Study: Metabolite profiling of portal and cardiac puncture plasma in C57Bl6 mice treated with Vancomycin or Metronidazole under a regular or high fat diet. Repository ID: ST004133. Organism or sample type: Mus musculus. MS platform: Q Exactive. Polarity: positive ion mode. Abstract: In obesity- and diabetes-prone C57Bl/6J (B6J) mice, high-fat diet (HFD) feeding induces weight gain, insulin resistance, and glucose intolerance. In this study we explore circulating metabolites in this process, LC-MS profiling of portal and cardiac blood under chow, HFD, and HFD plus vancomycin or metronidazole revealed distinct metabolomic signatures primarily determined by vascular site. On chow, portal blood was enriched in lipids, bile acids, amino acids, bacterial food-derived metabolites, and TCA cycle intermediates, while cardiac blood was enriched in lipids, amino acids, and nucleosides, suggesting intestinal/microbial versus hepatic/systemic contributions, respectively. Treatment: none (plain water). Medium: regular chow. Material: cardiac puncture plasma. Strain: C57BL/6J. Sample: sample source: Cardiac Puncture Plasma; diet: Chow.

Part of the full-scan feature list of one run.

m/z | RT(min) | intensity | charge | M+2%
496.269 | 1.93 | 2.3e5 | - | -
102.709 | 1.93 | 2.2e5 | - | -
240.194 | 1.93 | 2.0e5 | - | -
363.152 | 1.93 | 1.9e5 | - | -
214.179 | 1.93 | 2.6e6 | 1 | -
668.453 | 1.93 | 1.9e6 | 1 | 14
243.121 | 1.93 | 1.8e6 | 1 | -
394.219 | 1.93 | 1.4e6 | 1 | -
76.384 | 1.93 | 1.1e6 | - | -
287.195 | 1.93 | 9.5e5 | - | -
708.445 | 1.93 | 9.1e5 | 1 | -
424.360 | 1.93 | 8.0e5 | 1 | -
370.059 | 1.93 | 8.0e5 | - | -
280.173 | 1.93 | 7.4e5 | - | -
361.136 | 1.93 | 7.0e5 | - | -
167.069 | 1.93 | 6.5e5 | - | -
76.382 | 1.93 | 5.4e5 | - | -
256.225 | 1.93 | 4.9e5 | - | -
242.210 | 1.93 | 4.7e5 | - | -
198.075 | 1.93 | 3.8e5 | - | -
442.056 | 1.93 | 3.5e5 | - | -
347.157 | 1.93 | 3.5e5 | - | -
223.168 | 1.93 | 3.1e5 | - | -
198.051 | 1.93 | 2.9e5 | - | -
212.090 | 1.93 | 2.8e5 | - | -
252.142 | 1.93 | 2.8e5 | - | -
190.143 | 1.93 | 2.5e5 | - | -
183.077 | 1.93 | 2.5e5 | - | -
235.152 | 1.93 | 2.4e5 | - | -
285.129 | 1.93 | 2.3e5 | - | -
249.085 | 1.93 | 2.2e5 | - | -
159.993 | 1.93 | 2.2e5 | - | -
782.642 | 1.93 | 2.1e5 | - | -
216.158 | 1.93 | 2.1e5 | - | -
216.071 | 1.93 | 2.0e5 | - | -
183.137 | 1.93 | 2.0e5 | - | -
256.189 | 1.93 | 2.0e5 | - | -
167.046 | 1.93 | 1.9e5 | - | -
342.064 | 1.94 | 9.8e5 | - | -
302.230 | 1.94 | 4.7e5 | - | -
181.025 | 1.94 | 4.1e5 | - | -
171.614 | 1.94 | 3.7e5 | - | -
249.132 | 1.94 | 3.1e5 | - | -
416.064 | 1.94 | 2.4e5 | - | -
149.095 | 1.94 | 2.4e5 | - | -
244.225 | 1.94 | 2.2e5 | - | -
76.495 | 1.94 | 2.0e5 | - | -
246.058 | 1.94 | 1.5e6 | 1 | -
258.058 | 1.94 | 1.0e6 | 1 | -
173.116 | 1.94 | 8.2e5 | - | -
232.042 | 1.94 | 5.5e5 | - | -
416.201 | 1.94 | 5.1e5 | - | -
300.287 | 1.94 | 3.0e5 | - | -
230.173 | 1.94 | 3.0e5 | - | -
212.163 | 1.94 | 2.8e5 | - | -
646.144 | 1.94 | 2.3e5 | - | -
216.194 | 1.94 | 2.2e5 | - | -
531.307 | 1.94 | 2.2e5 | - | -
230.047 | 1.94 | 1.9e5 | - | -
347.219 | 1.95 | 6.5e5 | - | -
71.085 | 1.95 | 6.5e5 | - | -
167.106 | 1.95 | 5.8e5 | - | -
288.215 | 1.95 | 4.3e5 | - | -
132.530 | 1.95 | 3.2e5 | - | -
112.017 | 1.95 | 2.6e5 | - | -
247.053 | 1.95 | 2.6e5 | - | -
399.175 | 1.95 | 2.5e5 | - | -
115.075 | 1.95 | 2.2e5 | - | -
426.318 | 1.95 | 2.2e5 | - | -
288.197 | 1.95 | 2.0e5 | - | -
184.132 | 1.95 | 2.0e5 | - | -
84.080 | 1.95 | 3.7e5 | - | -
279.230 | 1.95 | 2.9e5 | - | -
281.136 | 1.95 | 1.9e5 | - | -
207.158 | 1.96 | 2.1e6 | 1 | -
158.026 | 1.96 | 1.3e6 | - | -
131.533 | 1.96 | 1.0e6 | - | -
304.297 | 1.96 | 5.3e5 | - | -
274.199 | 1.96 | 3.5e5 | - | -
105.090 | 1.96 | 3.3e5 | - | -
332.328 | 1.96 | 3.1e5 | 1 | -
172.132 | 1.96 | 2.0e5 | - | -
111.020 | 1.96 | 6.2e5 | - | -
262.178 | 1.96 | 4.1e5 | - | -
174.956 | 1.96 | 2.4e5 | - | -
261.131 | 1.96 | 3.4e5 | - | -
286.210 | 1.97 | 1.8e6 | 1 | -
269.184 | 1.97 | 1.2e6 | 1 | 8
83.060 | 1.97 | 9.5e5 | - | -
682.121 | 1.97 | 6.2e5 | - | -
232.068 | 1.97 | 6.0e5 | - | -
224.184 | 1.97 | 3.6e5 | - | -
131.106 | 1.97 | 3.2e5 | - | -
684.118 | 1.97 | 2.5e5 | - | -
131.117 | 1.97 | 5.3e5 | - | -
140.999 | 1.97 | 4.4e5 | - | -
283.173 | 1.97 | 3.8e5 | - | -
133.085 | 1.97 | 2.4e5 | - | -
130.049 | 1.97 | 2.0e5 | - | -
87.080 | 1.98 | 4.0e5 | - | -
274.076 | 1.99 | 2.0e6 | 1 | -
140.106 | 1.99 | 4.0e5 | - | -
145.060 | 1.99 | 4.0e5 | - | -
182.018 | 1.99 | 3.4e5 | - | -
189.063 | 1.99 | 3.2e5 | - | -
206.065 | 1.99 | 2.7e5 | - | -
113.034 | 1.99 | 2.3e5 | - | -
114.029 | 1.99 | 2.1e5 | - | -
244.062 | 1.99 | 1.1e6 | 1 | -
334.073 | 1.99 | 3.1e5 | - | -
250.054 | 1.99 | 2.1e5 | - | -
344.225 | 2.00 | 3.3e5 | - | -
338.047 | 2.01 | 1.2e6 | - | -
336.050 | 2.01 | 7.5e5 | - | -
285.045 | 2.01 | 5.4e5 | - | -
177.042 | 2.01 | 4.2e5 | - | -
179.039 | 2.01 | 4.0e5 | - | -
188.074 | 2.01 | 2.0e5 | - | -
713.060 | 2.01 | 1.5e6 | 1 | 82
711.063 | 2.01 | 1.4e6 | 1 | -
717.054 | 2.01 | 6.8e5 | - | -
709.066 | 2.01 | 6.5e5 | 1 | -
499.054 | 2.01 | 6.4e5 | - | -
497.057 | 2.01 | 6.0e5 | - | -
501.051 | 2.01 | 4.8e5 | - | -
391.050 | 2.01 | 4.0e5 | - | -
283.048 | 2.01 | 3.4e5 | - | -
719.051 | 2.01 | 3.4e5 | - | -
393.047 | 2.01 | 3.3e5 | - | -
287.042 | 2.01 | 2.7e5 | - | -
123.080 | 2.02 | 2.7e6 | - | -
74.096 | 2.02 | 2.5e6 | - | -
340.044 | 2.02 | 9.6e5 | - | -
444.053 | 2.02 | 9.5e5 | - | -
446.050 | 2.02 | 9.4e5 | - | -
300.199 | 2.02 | 5.9e5 | - | -
448.048 | 2.02 | 5.5e5 | - | -
233.075 | 2.02 | 4.3e5 | - | -
342.042 | 2.02 | 4.0e5 | - | -
102.127 | 2.02 | 5.3e5 | - | -
450.044 | 2.02 | 2.4e5 | - | -
256.174 | 2.03 | 5.0e5 | - | -
276.128 | 2.03 | 2.8e5 | - | -
74.096 | 2.03 | 2.5e6 | - | -
460.266 | 2.03 | 2.6e5 | - | -
232.153 | 2.05 | 1.4e6 | 1 | -
174.050 | 2.05 | 6.1e5 | - | -
184.985 | 2.05 | 5.2e5 | - | -
350.251 | 2.05 | 2.4e5 | 1 | -
318.225 | 2.05 | 2.3e5 | - | -
369.349 | 2.05 | 1.0e6 | - | -
85.039 | 2.06 | 2.3e5 | - | -
163.132 | 2.06 | 7.9e5 | - | -
370.352 | 2.06 | 3.2e5 | - | -
74.096 | 2.10 | 1.6e6 | - | -
130.060 | 2.12 | 5.2e5 | - | -
250.986 | 2.14 | 2.8e5 | - | -
269.173 | 2.23 | 3.7e5 | - | -
189.075 | 2.24 | 2.4e5 | - | -
171.064 | 2.24 | 1.9e5 | - | -
289.162 | 2.24 | 4.9e5 | 1 | -
333.188 | 2.24 | 4.0e5 | - | -
306.189 | 2.24 | 2.2e5 | - | -
271.152 | 2.25 | 2.1e6 | 1 | -
206.101 | 2.25 | 2.8e5 | - | -
373.127 | 2.25 | 2.0e5 | - | -
253.141 | 2.25 | 3.4e5 | - | -
144.981 | 2.27 | 2.8e5 | - | -
158.153 | 2.27 | 2.1e5 | - | -
337.239 | 2.27 | 2.0e5 | - | -
313.160 | 2.28 | 1.8e6 | 1 | -
372.124 | 2.28 | 1.0e6 | - | -
336.235 | 2.29 | 1.0e6 | - | -
220.117 | 2.29 | 1.7e6 | 1 | -
253.118 | 2.29 | 4.6e5 | 1 | 16
149.059 | 2.29 | 3.3e5 | - | -
371.121 | 2.29 | 2.3e5 | - | -
121.064 | 2.29 | 2.2e5 | - | -
203.090 | 2.30 | 2.4e6 | 1 | -
112.075 | 2.30 | 4.1e5 | - | -
373.137 | 2.30 | 3.0e5 | 1 | -
81.069 | 2.30 | 2.5e5 | - | -
237.147 | 2.30 | 2.4e5 | - | -
234.132 | 2.30 | 1.1e6 | 1 | -
137.059 | 2.30 | 9.1e5 | 1 | -
268.152 | 2.30 | 4.8e5 | - | -
380.334 | 2.30 | 4.4e5 | 1 | -
195.075 | 2.30 | 3.8e5 | - | -
299.144 | 2.30 | 3.2e5 | - | -
113.059 | 2.30 | 3.1e5 | - | -
163.074 | 2.30 | 2.7e5 | - | -
120.044 | 2.30 | 2.6e5 | - | -
127.075 | 2.30 | 2.5e5 | - | -
344.093 | 2.30 | 2.0e5 | - | -
151.074 | 2.30 | 2.9e6 | 1 | -
123.080 | 2.30 | 2.9e6 | 1 | -
241.142 | 2.30 | 2.6e6 | 1 | -
173.080 | 2.30 | 1.8e6 | 1 | -
277.162 | 2.30 | 1.3e6 | 1 | -
315.131 | 2.30 | 1.3e6 | 1 | -
155.069 | 2.30 | 1.2e6 | 1 | -
489.206 | 2.30 | 1.1e6 | 1 | -
225.111 | 2.30 | 1.0e6 | 1 | -
159.064 | 2.30 | 7.2e5 | - | -
256.225 | 2.30 | 7.1e5 | 1 | -
261.131 | 2.30 | 6.0e5 | 1 | -
172.169 | 2.30 | 4.6e5 | - | -
141.054 | 2.30 | 3.1e5 | - | -
181.085 | 2.30 | 2.9e5 | - | -
135.080 | 2.30 | 2.8e5 | - | -
391.147 | 2.30 | 2.4e5 | - | -
150.090 | 2.30 | 2.3e5 | - | -
181.121 | 2.30 | 2.3e5 | - | -
154.085 | 2.30 | 2.2e5 | - | -
198.075 | 2.30 | 2.0e5 | - | -
157.085 | 2.30 | 2.0e5 | - | -
173.116 | 2.31 | 1.8e6 | 1 | -
141.090 | 2.31 | 1.3e6 | 1 | -
155.106 | 2.31 | 1.2e6 | 1 | -
137.095 | 2.31 | 4.9e5 | 1 | -
95.085 | 2.31 | 4.9e5 | - | -
190.143 | 2.31 | 4.3e5 | - | -
105.090 | 2.31 | 3.9e5 | - | -
205.106 | 2.31 | 3.6e5 | - | -
266.137 | 2.31 | 3.5e5 | - | -
472.224 | 2.31 | 3.3e5 | - | -
211.132 | 2.31 | 3.3e5 | - | -
278.158 | 2.31 | 3.2e5 | - | -
250.176 | 2.31 | 2.5e5 | - | -
303.178 | 2.31 | 2.5e5 | - | -
258.204 | 2.31 | 2.5e5 | - | -
386.140 | 2.31 | 2.2e5 | - | -
496.205 | 2.31 | 2.0e5 | - | -
119.085 | 2.31 | 2.0e5 | - | -
105.069 | 2.31 | 1.9e5 | - | -
211.168 | 2.31 | 1.5e6 | 1 | -
193.158 | 2.31 | 1.2e6 | 1 | -
273.251 | 2.31 | 8.6e5 | 1 | -
166.085 | 2.31 | 6.6e5 | 1 | -
175.147 | 2.31 | 6.1e5 | - | -
197.153 | 2.31 | 4.8e5 | - | -
386.225 | 2.31 | 4.0e5 | - | -
540.231 | 2.31 | 3.1e5 | - | -
81.069 | 2.31 | 2.8e5 | - | -
265.080 | 2.31 | 2.1e5 | - | -
152.070 | 2.31 | 2.0e5 | - | -
161.131 | 2.31 | 2.0e5 | - | -
109.101 | 2.31 | 1.9e5 | - | -
153.090 | 2.32 | 1.3e6 | 1 | -
559.170 | 2.32 | 9.1e5 | 1 | 8
87.080 | 2.32 | 4.0e5 | - | -
345.142 | 2.32 | 3.0e5 | - | -
416.201 | 2.32 | 3.0e5 | - | -
466.407 | 2.32 | 2.8e5 | - | -
191.127 | 2.32 | 2.7e5 | - | -
300.287 | 2.32 | 2.6e5 | - | -
226.179 | 2.32 | 2.9e6 | 1 | 9
285.129 | 2.32 | 1.5e6 | 1 | -
248.147 | 2.32 | 1.2e6 | 1 | -
246.058 | 2.32 | 1.0e6 | 1 | -
438.376 | 2.32 | 5.3e5 | 1 | -
131.106 | 2.32 | 5.1e5 | - | -
209.116 | 2.32 | 4.6e5 | - | -
377.168 | 2.32 | 4.2e5 | 1 | -
179.142 | 2.32 | 3.9e5 | - | -
217.161 | 2.32 | 3.8e5 | - | -
185.030 | 2.32 | 3.3e5 | - | -
73.064 | 2.32 | 3.0e5 | - | -
645.287 | 2.32 | 2.6e5 | 1 | -
363.217 | 2.32 | 2.2e5 | - | -
195.101 | 2.33 | 2.0e6 | 1 | -
177.090 | 2.33 | 1.5e6 | 1 | -
132.101 | 2.33 | 1.4e6 | - | -
308.204 | 2.33 | 9.2e5 | - | -
224.184 | 2.33 | 8.7e5 | - | -
334.145 | 2.33 | 6.6e5 | - | -
452.391 | 2.33 | 6.0e5 | 1 | -
200.163 | 2.33 | 5.5e5 | - | -
346.145 | 2.33 | 4.2e5 | - | -
637.409 | 2.33 | 2.4e5 | 1 | -
253.103 | 2.33 | 2.1e5 | - | -
232.068 | 2.33 | 1.2e6 | - | -
159.101 | 2.33 | 2.7e5 | - | -
149.095 | 2.33 | 2.6e5 | - | -
224.090 | 2.33 | 2.3e5 | - | -
114.028 | 2.33 | 2.3e5 | - | -
660.485 | 2.33 | 2.1e5 | 1 | -
370.059 | 2.34 | 6.2e5 | 1 | -
212.163 | 2.34 | 5.7e5 | 1 | -
424.360 | 2.34 | 7.7e5 | 1 | -
230.174 | 2.34 | 5.9e5 | 1 | -
189.063 | 2.34 | 5.7e5 | - | -
617.433 | 2.34 | 5.5e5 | 1 | -
145.060 | 2.34 | 4.7e5 | - | -
182.018 | 2.34 | 3.7e5 | - | -
113.034 | 2.34 | 2.6e5 | - | -
200.042 | 2.34 | 2.3e5 | - | -
253.052 | 2.34 | 1.2e6 | 1 | -
276.178 | 2.34 | 9.9e5 | 1 | -
249.031 | 2.34 | 5.3e5 | - | -
543.372 | 2.34 | 2.3e5 | 1 | -
139.075 | 2.35 | 7.8e5 | 1 | -
276.128 | 2.35 | 3.1e5 | - | -
186.148 | 2.35 | 4.2e5 | - | -
160.071 | 2.35 | 2.5e5 | - | -
171.050 | 2.36 | 3.9e5 | - | -
342.064 | 2.36 | 1.9e6 | 1 | 6
191.106 | 2.36 | 4.5e5 | 1 | -
212.090 | 2.36 | 2.9e5 | - | -
325.037 | 2.36 | 2.4e5 | - | -
203.076 | 2.37 | 1.2e6 | - | -
198.148 | 2.37 | 4.2e5 | - | -
128.045 | 2.37 | 7.3e5 | - | -
395.223 | 2.37 | 6.0e5 | - | -
216.158 | 2.37 | 5.5e5 | - | -
242.210 | 2.37 | 5.3e5 | 1 | -
102.091 | 2.37 | 2.6e5 | - | -
149.026 | 2.38 | 9.9e5 | - | -
302.230 | 2.38 | 4.2e5 | 1 | -
394.219 | 2.39 | 2.8e6 | - | -
361.136 | 2.39 | 1.1e6 | 1 | -
171.148 | 2.41 | 8.2e5 | 1 | -
172.132 | 2.41 | 1.0e6 | - | -
288.214 | 2.43 | 7.1e5 | 1 | -
184.132 | 2.43 | 3.4e5 | - | -
240.158 | 2.43 | 2.3e5 | - | -
219.021 | 2.43 | 2.3e5 | - | -
202.143 | 2.44 | 3.5e5 | - | -
346.165 | 2.44 | 2.2e5 | - | -
397.380 | 2.45 | 1.9e5 | - | -
86.096 | 2.46 | 7.9e5 | - | -
223.987 | 2.47 | 3.6e5 | - | -
683.127 | 2.47 | 2.3e5 | - | -
173.164 | 2.47 | 2.1e5 | - | -
269.184 | 2.47 | 9.3e5 | 1 | -
333.255 | 2.47 | 2.0e5 | 1 | -
156.101 | 2.48 | 2.5e6 | 1 | -
128.106 | 2.48 | 6.4e5 | - | -
332.252 | 2.49 | 1.1e6 | - | -
170.117 | 2.49 | 8.2e5 | 1 | -
713.060 | 2.49 | 5.4e5 | - | -
216.194 | 2.49 | 1.3e6 | - | -
274.199 | 2.49 | 7.1e5 | 1 | -
114.029 | 2.49 | 5.5e5 | - | -
682.121 | 2.49 | 2.6e5 | - | -
372.125 | 2.49 | 2.2e5 | - | -
260.053 | 2.52 | 2.1e5 | 1 | -
146.059 | 2.52 | 2.0e5 | - | -
157.035 | 2.54 | 3.0e5 | - | -
242.173 | 2.54 | 2.3e5 | - | -
180.064 | 2.56 | 1.6e6 | - | -
171.075 | 2.56 | 1.5e6 | - | -
188.127 | 2.56 | 4.9e5 | - | -
251.183 | 2.56 | 2.3e5 | - | -
165.057 | 2.57 | 3.7e5 | - | -
206.080 | 2.58 | 8.8e5 | 1 | -
105.033 | 2.58 | 3.6e5 | 1 | -
131.048 | 2.59 | 1.0e6 | - | -
177.090 | 2.59 | 8.1e5 | 1 | -
319.126 | 2.59 | 2.0e5 | - | -
295.046 | 2.60 | 2.4e5 | - | -
247.053 | 2.61 | 1.1e6 | 1 | -
334.073 | 2.61 | 3.1e5 | 1 | -
288.079 | 2.61 | 2.4e5 | - | -
250.986 | 2.61 | 3.3e5 | - | -
208.096 | 2.63 | 4.8e5 | - | -
468.386 | 2.66 | 2.2e5 | 1 | -
151.005 | 2.68 | 1.1e6 | - | -
193.142 | 2.68 | 8.5e5 | 1 | -
223.025 | 2.68 | 7.3e5 | - | -
228.158 | 2.70 | 2.4e5 | - | -
244.062 | 2.70 | 2.0e5 | - | -
135.101 | 2.71 | 3.2e5 | - | -
390.245 | 2.71 | 2.7e5 | 1 | -
76.039 | 2.72 | 2.5e5 | - | -
342.042 | 2.73 | 2.0e5 | - | -
340.044 | 2.74 | 4.1e5 | - | -
273.096 | 2.74 | 3.2e5 | 1 | -
260.076 | 2.74 | 2.5e5 | - | -
174.111 | 2.74 | 1.1e6 | 1 | -
219.075 | 2.74 | 2.6e5 | - | -
186.111 | 2.78 | 2.4e5 | - | -
234.086 | 2.79 | 9.3e5 | - | -
272.183 | 2.79 | 3.8e5 | - | -
259.187 | 2.79 | 3.2e5 | - | -
243.096 | 2.79 | 3.0e5 | - | -
130.064 | 2.79 | 2.1e5 | - | -
74.060 | 2.81 | 9.6e5 | - | -
263.104 | 2.81 | 4.0e5 | - | -
247.106 | 2.82 | 2.9e6 | 1 | -
294.138 | 2.82 | 9.6e5 | - | -
131.044 | 2.82 | 2.9e5 | - | -
233.090 | 2.82 | 9.5e5 | - | -
249.081 | 2.82 | 9.3e5 | - | -
237.168 | 2.83 | 2.2e5 | 1 | -
218.059 | 2.85 | 4.3e5 | - | -
166.052 | 2.86 | 2.0e5 | - | -
175.053 | 2.87 | 2.6e5 | - | -
165.111 | 2.87 | 3.8e5 | - | -
76.272 | 2.88 | 4.8e5 | - | -
